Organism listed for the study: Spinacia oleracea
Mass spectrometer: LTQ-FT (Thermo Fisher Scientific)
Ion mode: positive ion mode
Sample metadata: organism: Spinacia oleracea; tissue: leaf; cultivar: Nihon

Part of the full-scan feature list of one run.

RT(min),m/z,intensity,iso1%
23.80,861.378,6.8e4,42
23.80,269.139,3.4e4,15
23.86,473.202,1.3e5,24
23.86,490.229,5.2e4,18
23.89,1251.568,3.5e4,63
23.92,291.098,7.8e4,13
23.95,540.613,4.2e4,-
24.01,817.220,5.4e5,40
24.04,553.250,4.6e4,-
24.10,609.282,2.9e5,-
24.16,668.367,3.4e4,-
24.19,873.413,3.3e4,-
24.23,847.229,1.8e6,36
24.23,423.614,8.8e4,27
24.23,609.219,4.3e4,25
24.29,817.221,1.9e5,45
24.29,509.130,6.6e4,21
24.36,235.181,1.5e5,16
24.36,540.614,3.2e4,-
24.39,693.278,5.6e4,33
24.39,509.093,5.2e4,20
24.45,592.204,5.3e4,38
24.51,697.293,1.6e5,43
24.51,366.176,8.0e4,14
24.51,331.139,5.7e4,16
24.51,495.187,5.4e4,-
24.51,704.241,3.9e4,34
24.51,687.214,3.5e4,33
24.61,1353.267,4.3e4,69
24.65,1015.201,9.7e4,49
24.65,1370.294,3.4e4,55
24.68,694.163,1.5e5,31
24.68,1032.228,9.9e4,54
24.68,677.136,6.6e4,35
24.68,823.173,5.5e4,46
24.68,485.109,5.3e4,22
24.68,655.152,3.4e4,-
24.72,947.346,3.5e4,58
24.76,847.231,6.0e4,45
24.79,979.449,3.7e4,93
24.82,607.203,3.7e4,24
24.91,1118.726,4.2e4,-
25.04,1131.386,3.5e4,57
25.07,691.053,4.5e4,-
25.07,614.268,3.9e4,-
25.07,552.841,3.5e4,-
25.07,789.773,3.5e4,-
25.10,523.108,7.8e6,18
25.10,1045.213,1.2e6,50
25.10,261.554,2.5e5,-
25.10,174.372,2.1e5,16
25.10,261.557,9.7e4,16
25.10,522.603,4.1e4,-
25.10,614.284,3.9e4,-
25.10,262.056,3.2e4,-
25.12,691.069,4.4e4,-
25.12,614.291,3.7e4,-
25.12,552.858,3.3e4,-
25.12,789.791,3.3e4,-
25.24,679.299,4.0e4,33
25.37,540.613,4.3e4,16
25.40,235.181,1.4e5,-
25.51,1118.726,5.5e4,-
25.56,679.298,4.4e5,36
25.56,755.335,4.7e4,32
25.73,523.146,4.8e4,25
25.79,507.114,4.8e5,19
25.79,235.181,1.4e5,-
25.86,572.265,3.5e4,-
25.89,691.076,3.5e4,-
25.94,537.124,4.7e6,19
25.94,1073.242,1.2e6,46
25.94,268.562,1.8e5,-
25.94,179.044,1.1e5,-
25.94,1145.403,6.5e4,53
25.94,268.565,5.5e4,18
25.94,536.619,5.1e4,-
25.97,614.293,3.7e4,-
26.00,691.088,3.7e4,-
26.00,614.304,3.4e4,-
26.09,572.265,1.0e5,27
26.09,677.283,1.0e5,37
26.26,762.349,5.3e4,41
26.32,850.365,4.1e4,43
26.38,235.181,1.2e5,19
26.50,1397.626,8.1e4,74
26.56,765.299,8.9e4,36
26.59,1265.583,6.9e4,73
26.71,609.146,4.9e4,32
26.71,1119.729,3.7e4,-
26.95,1265.583,4.2e5,69
26.95,1282.612,7.1e4,56
26.98,1119.527,3.4e4,59
27.02,609.146,4.2e4,26
27.11,1133.542,2.0e5,61
27.11,1150.567,5.0e4,51
27.11,679.370,4.6e4,35
27.11,825.429,3.4e4,41
27.29,1367.616,5.2e4,72
27.35,235.181,1.5e5,-
27.41,932.925,5.5e4,-
27.41,1087.577,3.4e4,144
27.41,932.211,3.4e4,54
27.44,932.496,8.8e4,-
27.44,932.640,8.6e4,-
27.44,932.783,7.5e4,-
27.44,932.353,6.7e4,13
27.44,1235.574,6.3e4,64
27.62,521.082,1.2e5,28
27.62,1041.130,3.5e4,58
27.65,521.093,3.3e6,20
27.65,1041.182,5.3e5,54
27.65,235.181,1.6e5,19
27.65,260.546,1.2e5,-
27.65,173.700,6.4e4,19
27.65,260.550,3.5e4,-
27.65,691.047,3.3e4,-
27.87,1235.574,1.6e5,64
28.07,235.181,1.5e5,-
28.10,1103.530,8.7e4,55
28.25,811.920,3.7e4,-
28.45,505.098,3.8e5,23
28.50,1039.203,4.2e4,45
28.53,823.377,5.5e4,45
28.56,535.108,1.7e6,23
28.56,1069.211,2.9e5,51
28.56,267.554,6.0e4,-
28.56,178.372,3.4e4,20
28.64,593.115,3.7e4,23
28.99,235.181,1.7e5,16
29.02,600.296,2.3e5,29
29.02,808.294,2.3e5,-
29.02,969.351,1.1e5,16
29.02,969.151,9.8e4,38
29.05,807.960,3.4e5,6
29.05,807.793,2.5e5,131
29.05,969.552,1.2e5,5
29.05,969.752,9.3e4,5
29.05,969.952,5.0e4,-
29.07,807.626,1.0e5,74
29.10,811.419,1.1e5,-
29.16,843.976,5.2e4,-
29.20,844.309,1.7e5,77
29.20,844.143,1.3e5,149
29.20,1012.972,6.9e4,17
29.23,1013.172,5.5e4,-
29.23,1013.373,4.8e4,-
29.23,1012.771,4.2e4,36
29.26,235.181,1.4e5,-
29.29,1013.574,3.3e4,-
29.32,610.285,1.3e5,-
29.47,235.181,1.4e5,18
29.56,607.131,3.4e4,30
29.59,810.416,3.0e5,-
29.89,669.146,1.1e5,35
30.12,1045.167,6.3e4,-
30.12,1044.967,4.6e4,19
30.12,1045.368,3.9e4,-
30.12,1044.765,3.5e4,64
30.18,699.157,5.6e5,33
31.02,235.181,1.4e5,16
31.20,713.173,1.8e5,37
31.26,793.388,5.0e4,35
31.29,992.556,7.4e4,-
31.32,992.957,2.4e5,12
31.32,993.158,2.3e5,6
31.32,993.358,1.9e5,4
31.32,992.757,1.4e5,48
31.32,993.558,1.2e5,-
31.35,235.181,1.5e5,18
31.37,1240.946,4.5e4,81
31.52,235.181,1.5e5,-
31.52,683.162,7.3e4,37
31.67,810.917,2.5e5,-
31.82,812.401,4.1e4,30
31.82,828.425,3.5e4,51
32.18,1003.824,8.0e4,-
32.18,803.661,4.3e4,-
32.18,803.461,3.5e4,-
32.22,1004.325,1.7e5,11
32.22,1004.075,1.4e5,103
32.22,1004.827,8.4e4,6
32.22,803.862,3.3e4,-
32.44,667.131,4.8e4,43
32.53,235.181,1.4e5,17
32.79,697.141,2.4e5,33
32.88,235.181,1.4e5,-
33.06,649.344,3.1e5,32
33.06,666.371,1.2e5,32
33.06,631.334,6.4e4,29
33.10,316.285,4.8e4,20
33.49,235.181,1.3e5,-
33.58,811.920,3.8e4,-
33.67,649.344,5.7e5,30
33.67,666.371,1.8e5,34
33.67,487.291,3.7e4,27
33.85,711.157,6.0e4,36
34.24,681.146,8.1e4,34
34.36,1276.925,4.4e4,101
34.36,1276.674,3.4e4,160
